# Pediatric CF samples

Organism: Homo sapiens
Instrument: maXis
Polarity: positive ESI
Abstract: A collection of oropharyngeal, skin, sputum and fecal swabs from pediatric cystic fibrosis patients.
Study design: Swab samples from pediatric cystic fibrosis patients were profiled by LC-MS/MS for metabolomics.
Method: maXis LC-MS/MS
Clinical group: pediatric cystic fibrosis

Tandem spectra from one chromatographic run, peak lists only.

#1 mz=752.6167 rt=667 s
133.083(5) / 227.197(100) / 228.202(20) / 229.200(5) / 243.166(4) / 291.227(5) / 311.283(5) / 411.368(5) / 549.434(5) / 749.495(6) / 749.566(7) / 750.543(7) / 752.610(99)

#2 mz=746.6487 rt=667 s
309.277(100) / 310.278(24) / 311.279(5) / 380.247(4) / 389.250(13) / 390.254(4) / 438.286(5) / 467.306(9) / 496.330(10) / 496.831(9) / 497.340(4) / 505.333(5) / 525.342(7) / 554.877(5) / 612.416(6) / 621.418(5) / 622.413(4) / 679.463(8) / 737.506(7) / 744.535(11) / 744.597(4) / 744.837(27) / 746.646(10)

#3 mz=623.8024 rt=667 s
99.075(15) / 115.073(19) / 117.088(62) / 157.119(31) / 175.129(56) / 186.119(23) / 197.117(16) / 211.090(47) / 233.172(91) / 244.163(28) / 251.179(22) / 273.202(19) / 291.212(26) / 302.200(15) / 309.222(17) / 331.205(17) / 371.239(18) / 380.248(24) / 389.250(66) / 429.279(27) / 447.296(100) / 448.293(39) / 503.319(26) / 505.331(58) / 561.352(26) / 562.364(15) / 563.374(32) / 621.417(55)

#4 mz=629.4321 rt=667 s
117.087(38) / 157.117(14) / 175.129(23) / 186.122(20) / 233.173(18) / 283.260(100) / 291.216(12) / 307.258(31) / 331.208(14) / 351.220(11) / 371.242(11) / 380.247(17) / 389.249(26) / 409.261(29) / 409.769(13) / 438.290(21) / 438.790(19) / 447.287(39) / 448.288(13) / 467.305(20) / 505.332(31) / 525.347(12) / 561.368(13) / 563.375(33) / 564.381(23) / 621.414(40) / 622.423(13) / 629.432(51)

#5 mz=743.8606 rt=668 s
115.070(18) / 117.088(44) / 157.119(24) / 175.129(65) / 186.120(32) / 197.110(16) / 215.145(15) / 233.173(51) / 244.164(24) / 273.181(23) / 291.216(18) / 309.277(100) / 389.245(18) / 390.251(13) / 409.263(26) / 438.283(21) / 447.290(40) / 448.295(13) / 467.308(13) / 505.334(46) / 506.331(13) / 563.376(28) / 621.412(20) / 679.460(30) / 680.467(16) / 737.504(27) / 738.498(17) / 741.575(14)

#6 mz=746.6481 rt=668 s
251.086(4) / 309.276(100) / 310.279(24) / 380.243(5) / 389.245(5) / 409.264(5) / 438.783(9) / 467.305(12) / 496.330(11) / 496.834(5) / 505.328(7) / 525.347(5) / 679.464(6) / 737.499(6) / 743.569(4) / 744.536(10) / 744.842(27) / 746.653(8)

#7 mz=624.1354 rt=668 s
108.082(22) / 115.070(27) / 117.088(69) / 137.103(20) / 157.120(26) / 175.130(90) / 186.120(56) / 211.089(19) / 215.143(33) / 233.173(60) / 291.214(44) / 331.205(23) / 367.264(16) / 371.238(17) / 389.251(54) / 429.285(17) / 445.277(25) / 447.291(100) / 448.294(25) / 467.311(19) / 467.809(15) / 505.329(53) / 506.336(19) / 561.358(17) / 563.374(86) / 564.379(20) / 621.414(57) / 622.421(21)

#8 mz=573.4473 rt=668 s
95.079(4) / 147.057(4) / 147.112(4) / 149.132(5) / 163.153(4) / 190.902(6) / 203.100(5) / 233.105(5) / 247.251(4) / 261.100(5) / 261.143(100) / 262.108(5) / 262.145(6) / 266.222(4) / 289.177(4) / 303.180(5) / 311.295(5) / 317.200(4) / 337.101(20) / 338.106(6) / 365.135(11) / 380.334(5) / 385.365(6) / 411.356(21) / 412.364(9) / 429.351(4) / 571.439(7) / 573.446(36)

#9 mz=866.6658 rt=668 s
86.109(5) / 99.078(5) / 135.102(7) / 136.116(7) / 158.958(5) / 161.140(5) / 177.160(7) / 199.092(5) / 217.190(11) / 227.220(5) / 234.176(5) / 255.229(6) / 283.258(9) / 294.214(7) / 323.179(6) / 337.109(5) / 421.300(6) / 469.286(5) / 507.412(7) / 614.443(7) / 629.448(5) / 679.596(5) / 708.653(6) / 863.566(9) / 863.647(14) / 863.755(10) / 864.578(9) / 866.666(100)

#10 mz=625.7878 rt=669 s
115.072(19) / 117.088(65) / 157.120(36) / 175.130(61) / 186.121(33) / 215.139(17) / 233.171(58) / 244.163(14) / 273.183(18) / 291.215(27) / 313.192(14) / 331.203(17) / 389.250(99) / 390.251(16) / 409.265(15) / 438.286(19) / 445.272(17) / 447.289(100) / 448.292(31) / 467.308(18) / 487.327(20) / 505.333(52) / 561.362(23) / 563.372(64) / 621.417(53) / 622.413(24) / 623.464(21) / 623.519(21)

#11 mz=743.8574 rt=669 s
117.086(35) / 157.118(36) / 166.125(19) / 175.130(73) / 186.120(20) / 215.140(39) / 233.171(55) / 234.178(13) / 244.164(20) / 273.185(33) / 291.212(16) / 309.278(100) / 310.280(17) / 331.234(16) / 380.255(23) / 389.251(22) / 407.289(15) / 409.264(21) / 438.288(31) / 447.289(44) / 505.335(37) / 563.373(34) / 621.413(36) / 622.420(14) / 679.458(20) / 737.498(33) / 738.504(22) / 741.558(17)

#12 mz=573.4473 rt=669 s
81.064(5) / 97.097(4) / 137.093(5) / 143.103(4) / 200.947(4) / 255.229(9) / 261.109(6) / 261.141(100) / 261.217(4) / 289.181(11) / 317.167(6) / 337.104(10) / 338.096(5) / 365.123(4) / 411.306(4) / 411.357(32) / 412.359(9) / 436.370(5) / 527.482(4) / 573.449(25)

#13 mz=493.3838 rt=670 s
269.131(25) / 381.261(82) / 382.264(24) / 493.384(100)

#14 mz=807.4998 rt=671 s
337.103(38) / 338.110(6) / 381.260(7) / 493.384(100) / 494.387(26) / 495.389(6)

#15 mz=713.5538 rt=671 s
124.083(4) / 135.074(5) / 191.012(6) / 199.124(5) / 227.195(15) / 228.196(12) / 245.081(5) / 284.264(6) / 286.213(5) / 300.287(6) / 323.255(24) / 323.395(5) / 324.261(6) / 371.150(4) / 373.234(4) / 377.265(5) / 401.227(4) / 470.337(5) / 493.374(5) / 643.511(5) / 645.445(5) / 698.459(6) / 709.567(6) / 710.586(10) / 711.549(9) / 711.585(9) / 711.812(6) / 713.553(100)

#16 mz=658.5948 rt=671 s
151.071(5) / 161.055(4) / 189.049(4) / 207.063(12) / 225.071(58) / 226.077(11) / 243.083(15) / 247.087(6) / 309.274(100) / 310.282(22) / 311.286(5) / 403.241(5) / 549.337(13) / 655.458(5) / 655.494(6) / 656.491(15)

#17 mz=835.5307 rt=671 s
117.089(5) / 309.277(16) / 365.134(81) / 366.135(15) / 367.138(5) / 381.263(4) / 493.383(100) / 494.388(28) / 495.390(10) / 833.686(6)

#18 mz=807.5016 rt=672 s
337.104(34) / 338.108(6) / 493.385(100) / 494.388(31) / 495.393(7)

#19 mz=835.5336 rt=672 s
309.274(5) / 365.135(68) / 366.138(17) / 493.384(100) / 494.386(26) / 495.393(4)

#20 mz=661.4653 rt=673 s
152.056(4) / 208.065(5) / 225.073(13) / 226.076(4) / 227.199(55) / 228.200(5) / 243.085(6) / 309.277(100) / 310.281(26) / 311.281(9) / 345.213(4) / 347.215(4) / 377.190(5) / 489.326(15) / 493.397(4) / 549.328(6) / 550.338(6) / 601.443(13) / 602.427(4) / 658.507(22) / 659.467(45) / 661.460(93)

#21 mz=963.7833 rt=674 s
493.384(100) / 494.390(23) / 495.393(4) / 931.640(11) / 932.143(9) / 932.648(5)

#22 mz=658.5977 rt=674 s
195.122(9) / 197.077(4) / 225.072(40) / 226.077(6) / 309.276(100) / 310.279(17) / 311.288(6) / 345.200(8) / 549.338(5) / 601.439(8) / 655.498(6) / 656.503(5)

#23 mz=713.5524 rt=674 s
93.065(5) / 127.071(3) / 179.177(4) / 181.080(3) / 207.147(4) / 227.202(12) / 228.201(10) / 229.205(4) / 233.077(6) / 239.981(4) / 282.281(6) / 283.258(9) / 298.212(4) / 300.290(4) / 307.263(4) / 315.287(3) / 323.253(22) / 338.111(3) / 345.178(3) / 350.345(3) / 403.250(3) / 427.243(3) / 429.264(6) / 694.664(3) / 709.581(4) / 710.586(14) / 711.557(6) / 713.554(100)

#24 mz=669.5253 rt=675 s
122.101(4) / 141.087(4) / 145.098(5) / 158.961(5) / 193.119(4) / 221.148(5) / 226.948(4) / 227.199(5) / 228.202(7) / 229.199(4) / 317.208(3) / 323.253(12) / 324.254(5) / 325.192(11) / 339.307(3) / 365.140(11) / 366.138(4) / 383.206(5) / 383.250(4) / 385.229(3) / 387.246(11) / 403.323(3) / 413.272(3) / 599.465(6) / 666.562(6) / 667.503(6) / 667.545(7) / 669.524(100)

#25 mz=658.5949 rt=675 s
179.065(5) / 225.070(18) / 309.275(100) / 310.279(19) / 345.196(4) / 345.236(5) / 546.369(5)

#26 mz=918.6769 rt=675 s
101.092(16) / 175.131(100) / 186.124(15) / 233.172(86) / 234.175(16) / 271.206(21) / 302.212(21) / 309.223(32) / 349.258(18) / 365.037(15) / 407.296(27) / 408.310(27) / 425.310(15) / 485.363(20) / 553.862(26) / 563.398(18) / 621.424(17) / 622.421(15) / 688.630(15) / 795.545(16) / 849.628(18) / 852.628(26) / 853.602(16) / 903.794(15) / 915.144(40) / 915.664(17) / 916.624(49) / 917.115(29)

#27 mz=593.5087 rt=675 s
107.064(8) / 111.071(7) / 119.082(5) / 124.114(7) / 134.998(5) / 156.168(7) / 174.123(7) / 180.984(7) / 211.091(5) / 213.166(8) / 216.916(6) / 255.058(5) / 261.157(9) / 262.152(6) / 271.247(5) / 276.158(5) / 278.220(5) / 283.144(7) / 284.266(5) / 295.190(6) / 307.184(6) / 309.273(5) / 351.247(6) / 365.128(6) / 590.461(8) / 591.447(9) / 591.506(20) / 593.507(100)

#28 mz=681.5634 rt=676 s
283.262(6) / 284.263(6) / 337.103(45) / 338.109(6) / 365.133(82) / 366.138(29) / 678.537(5) / 679.547(19) / 681.563(100)

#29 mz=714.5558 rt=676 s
99.073(5) / 102.052(6) / 127.092(5) / 145.106(8) / 167.042(5) / 228.199(7) / 239.145(7) / 246.158(5) / 251.163(7) / 255.046(6) / 277.177(6) / 285.177(6) / 307.268(9) / 317.205(6) / 323.255(21) / 338.108(6) / 403.243(7) / 421.785(7) / 444.351(6) / 455.327(8) / 457.375(5) / 486.341(5) / 509.235(6) / 644.479(6) / 647.493(6) / 711.587(8) / 712.532(8) / 714.552(100)

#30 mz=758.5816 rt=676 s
203.180(9) / 227.128(16) / 255.159(11) / 261.137(10) / 262.249(23) / 263.254(11) / 284.264(11) / 320.149(18) / 323.259(26) / 325.265(10) / 397.392(15) / 411.360(16) / 445.232(17) / 445.282(10) / 446.225(18) / 530.351(9) / 558.550(16) / 578.600(12) / 625.479(12) / 696.296(9) / 696.501(10) / 754.530(10) / 755.518(13) / 755.577(11) / 756.537(58) / 756.606(33) / 757.023(16) / 758.581(100)
